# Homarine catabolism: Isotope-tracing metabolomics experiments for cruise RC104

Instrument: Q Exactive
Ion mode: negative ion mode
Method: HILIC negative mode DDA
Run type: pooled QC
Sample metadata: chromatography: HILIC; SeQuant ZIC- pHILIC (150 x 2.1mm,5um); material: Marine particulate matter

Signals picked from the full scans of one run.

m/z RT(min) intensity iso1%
273.917 5.41 1.6e4 -
160.014 5.41 1.5e4 -
188.905 5.41 1.3e4 -
212.055 5.44 1.0e5 14
229.840 5.44 1.4e4 -
91.021 5.46 5.7e4 -
207.945 5.46 2.7e4 -
211.882 5.46 1.5e4 -
188.092 5.46 1.4e4 -
61.016 5.48 4.0e4 -
97.039 5.50 2.8e4 -
145.051 5.52 1.0e5 -
92.024 5.52 8.8e4 -
65.013 5.52 6.8e4 -
136.051 5.52 6.3e4 -
111.055 5.52 5.6e4 -
163.062 5.52 5.1e4 -
134.035 5.52 5.0e4 -
121.051 5.52 4.6e4 -
68.013 5.52 4.5e4 -
110.035 5.52 3.9e4 -
118.040 5.52 3.9e4 -
186.078 5.52 3.7e4 -
138.066 5.52 3.5e4 -
93.008 5.52 3.2e4 -
65.997 5.52 2.9e4 -
175.062 5.52 2.6e4 -
162.066 5.52 2.3e4 -
161.082 5.52 1.7e4 -
132.019 5.52 1.4e4 -
112.050 5.52 1.3e4 -
252.930 5.55 2.3e4 -
61.036 5.57 3.9e4 -
362.714 5.57 1.8e4 -
133.944 5.57 1.4e4 -
61.001 5.59 1.1e5 -
61.115 5.59 9.4e4 -
211.280 5.59 4.6e4 -
61.984 5.59 4.0e4 -
207.066 5.61 4.0e4 -
216.077 5.61 1.4e4 -
245.895 5.64 9.5e4 -
161.913 5.64 2.6e4 -
339.927 5.64 2.0e4 -
251.032 5.64 1.9e4 -
148.969 5.64 1.6e4 -
236.125 5.64 1.5e4 -
171.102 5.64 1.3e4 -
212.094 5.66 1.1e5 -
248.893 5.66 8.1e4 -
316.921 5.66 3.9e4 -
250.892 5.66 3.8e4 -
129.018 5.66 3.6e4 -
186.905 5.66 3.4e4 -
124.983 5.66 3.4e4 -
281.249 5.66 2.1e4 -
247.892 5.66 1.7e4 -
113.034 5.66 1.4e4 -
61.861 5.66 1.4e4 -
63.991 5.68 1.1e5 -
231.943 5.68 6.5e4 -
249.893 5.68 3.2e4 -
251.890 5.68 2.2e4 -
211.911 5.68 2.1e4 -
164.963 5.68 1.8e4 -
314.810 5.68 1.4e4 -
141.000 5.70 8.7e4 -
162.939 5.70 2.0e4 -
146.097 5.70 1.9e4 -
117.091 5.70 1.5e4 -
265.157 5.70 1.2e4 -
61.017 5.72 8.4e4 -
61.036 5.74 4.3e4 -
225.926 5.74 3.7e4 -
184.007 5.74 1.8e4 -
73.028 5.76 1.0e5 -
212.237 5.76 2.7e4 -
273.076 5.76 2.6e4 -
195.905 5.76 2.5e4 -
167.952 5.76 2.4e4 -
217.119 5.76 1.6e4 -
211.914 5.76 1.5e4 -
212.025 5.79 1.9e4 -
206.046 5.81 1.6e4 -
62.992 5.83 1.9e4 -
401.898 5.85 2.2e4 -
132.019 5.85 1.4e4 -
133.059 5.85 1.4e4 -
106.942 5.85 1.3e4 -
119.024 5.85 1.2e4 -
94.992 5.88 1.2e4 -
211.280 5.90 4.3e4 -
61.002 5.90 1.9e4 -
82.048 5.90 1.5e4 -
212.017 5.92 4.0e4 -
61.021 5.92 1.4e4 -
213.011 5.92 1.4e4 -
157.051 5.94 3.8e4 -
165.077 5.94 2.5e4 -
180.071 5.94 1.5e4 -
